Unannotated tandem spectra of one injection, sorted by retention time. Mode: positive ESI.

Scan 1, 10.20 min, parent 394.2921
85.0595 82
107.1263 16
109.0145 14
131.0230 11
135.0829 23
144.1134 13
145.1225 19
149.0397 24
156.9631 55
173.1585 11
177.0942 11
181.1428 13
189.1187 16
191.2351 56
205.2241 12
215.1436 99
233.2852 54
237.2297 14
279.1872 33
331.1251 12
334.1431 16
335.1768 100
336.2229 18
338.0773 11
349.3140 58
353.2857 13
376.1931 32
377.2493 36

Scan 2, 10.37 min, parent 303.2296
149.0425 3
162.9791 3
167.1630 2
175.0500 3
183.1159 3
187.0847 4
197.1519 2
201.1283 8
202.9907 3
215.0456 3
219.1299 3
221.1033 3
233.1305 2
239.1234 2
240.9172 2
243.0594 12
243.8661 3
257.2030 9
258.8230 2
260.9933 4
262.1036 2
267.0935 17
285.1238 100
286.0878 8

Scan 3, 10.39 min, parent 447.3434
149.0219 3
165.0298 20
241.0604 7
297.1226 14
344.1868 3
346.1651 14
353.1848 100
374.1957 6
389.2194 47
391.1404 48

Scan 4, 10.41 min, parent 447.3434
85.1080 8
141.0922 19
149.0569 2
289.0442 28
297.1394 2
307.1238 11
311.2737 4
335.0746 3
347.0784 2
353.1474 41
354.1730 6
387.0866 3
389.2946 100
391.0603 64
392.1679 13
402.2512 4
402.9633 5
403.8753 5
429.2046 12
430.1380 6
431.1110 27

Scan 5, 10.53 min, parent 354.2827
103.0536 100
175.0573 64
199.0914 7
211.1372 2
255.1847 13
267.0414 2
299.1052 5
309.1327 4
336.3354 10
337.1900 30

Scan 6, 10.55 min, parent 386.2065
161.0542 6
185.0985 5
189.1205 7
201.1665 5
207.1684 11
209.2663 5
225.1335 6
227.1580 4
234.9917 5
253.1136 5
261.2610 11
263.1725 5
291.1733 5
294.1490 5
297.2470 6
305.1890 4
312.3808 5
323.2180 9
326.0558 18
327.1023 9
328.1752 5
341.2284 13
342.0694 7
345.0701 6
350.2307 5
368.3653 100
369.1305 33
369.7702 4

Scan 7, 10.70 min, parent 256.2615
57.0498 7
86.1082 8
96.9608 4
123.1176 11
127.9165 9
140.1135 5
144.1049 6
171.1369 10
174.0198 8
178.1059 8
184.1739 14
185.1609 5
185.9400 5
193.1919 4
196.0833 12
197.0838 29
197.8954 7
200.1867 8
209.1926 9
210.9279 13
214.0456 15
215.0085 10
219.1188 6
220.2025 7
221.1164 13
238.2530 100
239.2014 98
239.8683 6

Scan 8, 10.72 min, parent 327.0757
133.0568 5
135.0773 6
151.0564 5
161.0723 5
175.0553 15
177.1226 6
185.1304 7
187.1266 8
193.1351 7
199.0930 23
213.0339 14
225.0925 6
227.0969 7
235.1212 5
249.1617 6
250.8787 85
253.1982 15
257.1438 5
263.1691 12
267.1222 36
269.1057 5
271.1316 8
281.1823 9
285.1404 15
291.1122 32
299.2008 11
309.1582 100
310.2562 5

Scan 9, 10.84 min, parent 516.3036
183.9775 100
185.0408 2
412.2193 3
425.2568 3
435.2961 3
453.2108 9
455.1756 3
456.5373 5
458.3256 4
471.3943 8
472.3441 7
473.2249 3
498.2403 78
499.1530 22
499.8284 2

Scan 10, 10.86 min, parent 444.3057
221.2120 9
263.1560 11
293.1975 9
307.2496 12
325.2222 13
340.7361 8
341.3401 13
352.2519 7
356.3171 8
357.2990 9
359.9389 15
363.1335 23
367.8639 10
369.0905 19
370.1090 8
381.2641 36
384.0508 9
385.1491 13
385.9943 18
399.3413 100
400.1740 7
401.0308 14
403.1009 9
412.3113 8
417.3541 10
426.1105 99
427.2311 56
429.1261 37

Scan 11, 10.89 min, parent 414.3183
85.0560 11
103.0376 4
111.1327 13
123.0282 7
135.1317 5
137.0190 19
144.0688 6
144.9564 40
147.0982 5
151.1393 7
156.9971 8
193.1084 33
211.1805 100
212.1227 5
217.1634 24
235.1480 11
253.1265 9
255.3019 5
325.3655 5
337.2297 14
351.2493 20
353.8943 9
355.2013 91
356.0551 5
369.0790 22
369.9955 7
396.1995 14
397.1983 11

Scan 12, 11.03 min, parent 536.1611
149.0437 44
167.0542 17
184.0720 2
221.0825 10
223.0621 9
225.0409 4
239.0934 7
281.0490 49
299.0595 100
326.9616 2
341.0159 7
344.9738 23
359.0255 17
415.0337 40
503.1067 3

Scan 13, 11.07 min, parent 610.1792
149.0436 14
167.0540 5
221.0826 25
225.0405 2
239.0930 16
281.0488 11
285.0073 36
299.0594 21
344.9741 7
355.0671 100
400.9813 9
415.0337 9
418.9917 9

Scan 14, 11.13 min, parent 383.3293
97.1060 6
103.0794 11
121.0075 6
123.1123 7
135.0535 11
163.1294 17
175.1695 14
177.1192 7
189.0717 8
215.1655 5
247.2404 34
253.2062 7
257.1028 6
259.2098 6
271.2462 6
273.1713 6
285.3050 7
309.2348 5
322.8774 11
326.1062 6
327.2740 7
338.1302 6
338.9836 11
340.0745 7
341.1323 8
355.2364 7
365.1723 100
366.1633 19

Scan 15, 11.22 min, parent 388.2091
126.0210 100
132.9921 6
134.0740 6
163.0739 47
188.0160 5
195.9953 5
214.7498 7
245.2249 17
263.2349 14
263.8473 6
333.1779 7
347.6680 7
350.2080 8
371.2871 9

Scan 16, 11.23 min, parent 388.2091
123.0902 2
126.0229 5
163.0958 38
183.2264 3
250.2243 2
263.1922 13
264.1262 3
278.1595 4
281.2786 3
304.1405 4
306.9551 3
315.1343 3
315.9083 3
325.1428 5
328.2352 7
329.0835 5
330.2791 4
332.3088 9
343.1220 100
343.8643 5
344.8373 4
346.1121 2
346.8875 3
352.9266 11
369.6840 3
370.3009 19
371.2378 10
380.3018 6

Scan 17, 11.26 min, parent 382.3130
103.0304 86
151.0325 6
163.0898 9
167.0128 5
175.1046 38
179.2002 5
200.0730 5
238.3006 5
239.1355 9
247.1220 11
259.2057 6
270.2483 5
271.1617 9
284.2341 11
285.2513 6
301.1755 6
319.1314 22
321.3018 5
322.1128 13
323.2996 26
337.2276 53
339.0535 14
347.2600 17
349.1757 7
352.0469 6
364.1988 100
365.2983 67
382.3154 8

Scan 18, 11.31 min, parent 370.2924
85.0468 13
135.1782 2
157.0948 2
191.1761 10
209.2061 13
227.2362 5
255.1508 3
269.1594 3
274.2686 2
307.2598 4
310.2529 3
311.1723 100
312.2161 16
325.1310 14
326.0112 3
329.0781 6
352.2103 6
353.1741 9
355.0481 3

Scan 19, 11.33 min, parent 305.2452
95.1169 4
135.0818 5
147.1250 3
151.0712 8
159.1181 3
165.1512 4
177.0671 4
185.1666 3
199.1554 3
203.0794 5
207.1537 4
214.1007 3
219.0724 3
221.1792 5
235.0865 100
244.9977 38
246.0491 3
248.1514 3
249.1280 3
259.1611 8
260.0745 3
260.9020 3
263.0037 5
264.1710 8
269.2032 5
273.1340 6
287.1841 45
288.1123 12

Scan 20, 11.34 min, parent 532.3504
184.0725 6
195.0006 4
319.1056 5
375.1693 100
431.2312 77
487.2931 26
532.3532 4

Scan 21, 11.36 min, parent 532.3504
375.0594 3
431.2115 18
487.2531 100
488.0996 3
488.8794 4
514.3058 6
515.2525 13

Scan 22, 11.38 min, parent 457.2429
177.1766 10
187.0499 2
189.1390 3
193.1195 4
207.2259 3
235.2150 3
247.1944 8
251.1115 3
263.1802 6
287.2958 5
303.2850 4
325.3050 3
354.3939 3
357.2857 5
393.3804 13
394.2545 4
397.0853 9
398.0094 5
399.3010 24
411.3660 8
412.9531 11
414.0583 3
415.2178 3
421.3632 22
425.3020 16
429.2567 4
439.2054 100
440.2272 5

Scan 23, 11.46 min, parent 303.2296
149.0861 2
161.0217 2
175.1872 3
187.1103 3
189.0702 2
197.0694 3
201.0910 12
203.0985 4
205.1958 2
215.0336 2
219.0107 3
221.0703 2
233.1589 3
241.1035 2
243.0105 8
247.1407 4
257.1321 10
267.1318 29
285.1023 100
286.0911 3

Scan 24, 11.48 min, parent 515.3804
177.0986 5
180.9400 4
184.0375 27
205.1082 3
270.1833 4
303.3409 4
361.2953 12
365.1884 6
397.2242 4
403.4126 4
414.7376 9
423.1049 4
433.1832 12
436.1858 4
455.3699 12
456.3200 51
457.3160 31
459.2934 11
470.8488 51
471.9529 13
473.2434 13
480.3705 5
485.8913 8
489.1100 6
495.2344 4
497.3789 60
498.3167 100
507.0025 22

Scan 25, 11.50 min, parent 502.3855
211.2056 7
222.1598 6
264.3015 6
280.2010 5
281.0922 25
297.1647 7
339.2751 6
361.2537 100
392.0439 6
412.2864 9
415.1187 6
421.0734 9
439.3089 10
441.3573 8
442.4122 23
443.3906 19
444.3025 16
446.1955 8
447.2658 5
457.2695 27
457.9629 10
458.8917 10
467.4290 13
474.4799 8
480.6708 6
484.1945 40
485.2117 26
493.8275 31

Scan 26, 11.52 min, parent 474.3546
113.0580 16
155.0090 24
163.0143 31
187.9964 17
239.7804 15
415.2213 100

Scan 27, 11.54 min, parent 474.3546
268.0235 2
305.0214 3
333.3219 4
338.3316 2
339.1999 5
340.9035 2
383.3108 3
392.1460 3
411.0713 4
414.1680 3
415.0874 6
416.1454 4
418.3386 2
429.3105 3
429.9699 3
430.8637 4
433.1716 2
438.3692 2
439.3557 6
448.0280 3
456.0487 18
457.3194 100

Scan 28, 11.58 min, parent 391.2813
113.0303 42
148.9485 97
166.9969 15
261.1493 17
279.0756 100
279.8745 2
331.1080 3
345.1559 3
373.1853 10
374.0134 4

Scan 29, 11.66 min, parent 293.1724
113.0808 3
124.0441 10
138.1038 12
149.0219 3
153.1525 8
155.1366 2
164.0621 14
170.1186 4
178.0811 9
181.1807 5
196.2025 6
210.2431 5
211.0933 4
219.0838 3
221.1510 100
229.1845 3
233.1799 10
234.0462 3
235.1094 8
236.1215 86
237.0443 59
247.1492 4
250.1730 46
251.1725 3
257.1216 4
265.1953 5
275.0758 32
276.1086 8

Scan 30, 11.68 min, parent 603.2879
198.9456 6
203.1346 5
253.3042 3
269.2276 44
283.1112 3
287.1260 32
303.1169 3
317.0338 3
334.9649 5
361.2479 37
386.3245 3
403.4141 5
441.3043 12
481.4525 3
490.2207 4
504.3551 3
521.4373 4
529.5430 5
536.8892 5
540.2311 9
545.2715 100
552.2758 3
558.6722 23
559.5068 11
571.9730 5
581.3710 4
585.2116 53
585.9972 6

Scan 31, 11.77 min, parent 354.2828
103.0250 100
163.1150 2
175.0343 68
199.0402 4
255.0961 11
262.2250 3
267.0782 2
295.1302 3
299.1506 5
309.1461 8
336.2856 13
337.1921 35

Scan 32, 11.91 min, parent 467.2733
124.0721 8
146.1159 6
176.1189 11
177.2039 7
239.1032 6
267.0987 6
270.1696 8
279.3503 11
327.2924 16
336.1265 6
339.2241 6
365.2899 8
374.9737 9
382.0881 6
384.9183 6
386.2438 12
404.3317 21
407.0455 27
408.0838 19
409.2577 8
411.2836 12
422.6564 35
423.7808 6
425.0448 6
431.3100 9
449.2145 100
450.2242 48
458.8997 10

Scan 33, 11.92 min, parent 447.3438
93.0694 3
97.1006 2
98.9837 8
109.1006 3
121.0996 3
136.9987 29
145.9311 2
149.0224 11
155.0092 41
158.8902 3
193.0241 11
211.0340 9
246.0325 2
252.1655 2
261.8147 2
311.2546 15
329.1653 5
344.1843 5
345.1567 7
346.1653 29
360.1821 8
362.7333 3
369.1957 3
373.1902 5
374.1939 14
389.2196 100

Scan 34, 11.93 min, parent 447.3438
141.1096 26
148.9955 4
154.9976 5
253.2486 2
289.0026 42
307.0946 21
311.2591 28
312.0979 4
320.9308 2
365.1338 6
374.2807 2
386.9463 4
388.0442 4
389.1631 100
390.1859 4
391.0722 3
400.0366 2
401.9723 6
402.9035 10
404.1890 2
405.2537 5
411.3493 4
415.1507 4
429.2135 19
430.2453 8
431.0828 42
431.7553 6
433.2058 2

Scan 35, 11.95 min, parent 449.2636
137.0297 2
154.9753 6
193.0562 4
210.9532 2
289.3122 2
313.2444 100
314.1683 11
393.2267 3
405.1060 3
431.2596 11
432.0144 2

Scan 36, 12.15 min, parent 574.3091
365.3047 2
387.2888 4
389.2660 18
390.1438 2
432.2867 2
444.3135 3
469.2528 10
473.0938 3
475.3271 2
478.9756 3
501.2805 2
508.0446 5
510.6113 2
511.4782 7
514.1382 4
514.9750 3
528.2378 2
529.0292 3
529.7198 3
530.9601 4
538.6069 2
539.3176 6
542.4738 2
543.2121 3
552.0560 2
556.2880 14
557.2781 100

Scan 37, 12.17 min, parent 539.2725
269.1825 4
282.1165 4
283.0485 13
283.9774 8
293.1442 30
311.1143 30
312.0568 5
314.9072 5
349.2201 7
367.1911 4
385.2471 72
413.2240 4
427.3571 4
436.3258 4
437.8256 3
447.1465 4
449.3733 5
465.2161 9
478.9822 14
488.1140 4
494.6622 9
495.9447 11
497.1683 7
506.1158 34
521.2275 74
522.0405 100
522.9909 7
527.6902 5

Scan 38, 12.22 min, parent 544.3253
104.1063 2
184.0720 100
185.0755 35
186.0762 23
526.3163 3
544.3250 3

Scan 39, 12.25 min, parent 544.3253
184.0155 78
185.0303 33
186.0473 16
484.0734 3
499.4037 2
524.3210 3
525.2758 2
526.3547 100
527.4963 5

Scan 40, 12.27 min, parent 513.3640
195.1137 7
231.2592 5
266.2065 4
367.1248 4
391.3504 8
407.2823 5
408.3003 13
410.3306 6
414.4550 4
423.3718 8
428.9868 4
437.5327 7
453.2737 9
454.5213 12
455.3685 40
457.3000 5
458.1318 5
467.9176 14
469.0221 40
469.9284 14
477.3944 6
481.1671 4
483.2444 5
487.8789 4
491.6852 17
495.2543 31
496.4187 100
505.1120 7

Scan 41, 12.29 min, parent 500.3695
184.1365 6
197.0357 4
210.9844 7
337.2465 5
349.1884 4
353.2302 7
354.9204 8
359.2864 11
377.3612 4
381.2407 5
400.1155 4
401.0601 4
419.3827 6
423.3144 4
434.5116 6
437.3390 6
439.2671 4
440.1930 12
441.1374 20
442.3365 8
445.0482 27
455.3538 22
456.0645 10
457.0696 5
478.5605 6
480.3052 4
482.3800 44
483.2945 100

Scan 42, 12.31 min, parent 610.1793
146.9800 2
149.0438 36
167.0541 16
184.0727 4
203.8912 2
221.0826 49
225.0412 8
239.0931 27
266.9973 4
268.9750 6
281.0492 25
285.0078 100
299.0596 50
326.9649 2
344.9740 17
355.0675 84
359.0286 5
400.9815 19
415.0314 5
418.9916 19
505.1985 7

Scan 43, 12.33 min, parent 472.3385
103.0749 100
106.1198 18
136.9990 21
155.0094 18
184.0722 40
186.0763 25
199.0732 21
226.0082 19
246.0284 18
248.3025 20
261.0672 17
353.9987 19

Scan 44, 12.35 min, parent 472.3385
103.0806 2
210.9504 2
234.8214 3
243.2090 4
253.1943 3
263.3055 3
337.1778 15
342.2414 2
391.2328 4
398.0839 4
399.2619 88
409.2731 5
411.3110 6
412.1637 6
413.1159 3
414.2336 3
416.2230 3
423.3117 3
427.2643 25
428.0376 6
429.0329 8
435.9712 3
437.3570 3
446.1138 2
450.2896 3
451.1738 7
454.3415 20
455.2996 100

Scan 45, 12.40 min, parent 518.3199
183.9686 100
500.2732 78
501.2508 12

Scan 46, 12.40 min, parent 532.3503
184.0725 4
195.0011 8
319.1067 4
338.2750 4
375.1691 100
431.2310 77
458.2202 2
487.2933 24
532.3490 4

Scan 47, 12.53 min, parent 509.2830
263.2814 4
337.2530 100
417.2445 15
435.2870 2
446.3564 4
449.3957 5
451.4157 3
453.1988 3
462.0053 2
465.0404 3
473.2604 22
487.1638 2
491.2883 26
492.1885 6

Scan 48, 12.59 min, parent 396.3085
85.1057 10
125.1033 4
133.1309 6
137.1147 6
139.1581 4
193.2129 5
217.2739 22
235.1984 13
241.1601 10
255.2140 6
268.0938 5
269.1707 5
281.1461 5
295.1872 5
318.9812 5
324.7668 4
333.2597 6
336.1708 15
337.1964 23
338.3126 7
351.1585 100
352.0409 12
353.1265 4
361.1799 9
364.4425 9
374.3838 5
378.1840 37
379.1798 57

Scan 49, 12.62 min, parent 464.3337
105.1267 9
109.0588 6
120.9926 7
135.0555 7
145.0063 8
163.0621 9
171.1196 6
173.0789 8
195.0368 8
203.1270 9
213.1338 10
217.1582 9
243.2069 20
244.0942 11
261.2419 9
267.2140 8
303.2202 7
322.9727 11
334.2236 8
401.2633 19
404.2343 16
405.2135 12
406.7706 7
407.9679 13
419.2662 34
419.9687 11
446.4181 61
447.0993 100

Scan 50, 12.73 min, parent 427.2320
111.0474 4
128.9891 11
251.1584 3
268.2028 3
269.1129 100
287.1749 17
367.3095 4
369.1416 5
381.3314 4
382.2781 12
383.1209 5
409.1967 10
409.9362 3

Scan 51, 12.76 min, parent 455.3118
147.0553 5
223.1204 7
228.0642 6
233.2338 5
264.0837 8
267.1916 8
302.1302 7
323.1637 5
351.1972 6
355.6775 19
357.1989 5
366.8005 6
380.1263 12
392.0329 6
393.3395 5
395.4729 24
396.2683 9
397.2744 17
409.2627 15
411.7261 13
413.1259 13
419.3118 9
421.3937 6
425.8187 8
433.2673 6
437.2271 100
438.3224 18
446.6562 24

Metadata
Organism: Mus musculus
Preparation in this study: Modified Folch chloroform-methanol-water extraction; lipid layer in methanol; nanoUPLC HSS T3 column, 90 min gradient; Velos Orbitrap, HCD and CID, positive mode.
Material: lung
Method: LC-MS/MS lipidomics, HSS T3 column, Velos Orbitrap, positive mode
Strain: C57BL/6J
Study: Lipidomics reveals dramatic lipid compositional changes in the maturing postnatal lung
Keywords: lipidomics, metabolomics, lung, development, proteomics
